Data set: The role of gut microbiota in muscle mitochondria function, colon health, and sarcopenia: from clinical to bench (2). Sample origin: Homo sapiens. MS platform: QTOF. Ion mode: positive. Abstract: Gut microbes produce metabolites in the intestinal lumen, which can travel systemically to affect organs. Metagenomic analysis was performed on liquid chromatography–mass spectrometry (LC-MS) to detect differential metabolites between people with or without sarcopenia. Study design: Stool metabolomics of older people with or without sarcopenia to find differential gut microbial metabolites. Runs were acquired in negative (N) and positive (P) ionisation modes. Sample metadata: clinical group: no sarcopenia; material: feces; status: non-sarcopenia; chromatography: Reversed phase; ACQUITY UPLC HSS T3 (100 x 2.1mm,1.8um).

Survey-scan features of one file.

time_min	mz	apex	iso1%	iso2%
2.35	251.138	5.8e2	-	-
2.35	272.197	4.5e2	-	-
2.35	132.958	2.3e2	-	-
2.36	382.160	9.3e2	-	-
2.36	309.182	8.8e2	-	-
2.36	251.175	6.7e2	-	-
2.36	285.144	3.3e2	-	-
2.36	139.075	3.2e2	-	-
2.36	195.160	2.5e2	-	-
2.37	300.159	1.3e3	-	-
2.37	539.230	1.1e3	-	-
2.37	250.144	4.2e2	-	-
2.37	405.210	3.9e2	-	-
2.37	247.165	3.7e2	-	-
2.37	283.124	2.8e2	-	-
2.38	277.106	9.4e2	-	-
2.38	275.196	6.1e2	-	-
2.38	279.686	3.3e2	-	-
2.39	205.097	1.5e3	-	-
2.39	425.191	1.2e3	24	-
2.39	256.175	7.4e2	-	-
2.39	359.182	6.1e2	-	-
2.39	133.086	5.8e2	-	-
2.39	291.144	5.1e2	-	-
2.39	191.154	4.1e2	-	-
2.40	72.081	1.2e3	-	-
2.40	197.080	3.2e2	-	-
2.40	185.012	1.3e3	-	-
2.40	181.097	8.3e2	-	-
2.40	253.153	7.3e2	-	-
2.40	259.997	6.1e2	-	-
2.40	138.092	5.4e2	-	-
2.40	701.281	4.1e2	-	-
2.40	191.026	4.1e2	-	-
2.40	209.079	3.6e2	-	-
2.40	127.076	3.3e2	-	-
2.40	195.105	2.8e2	-	-
2.41	225.123	1.2e3	-	-
2.41	259.128	9.8e2	-	-
2.41	212.115	9.4e2	-	-
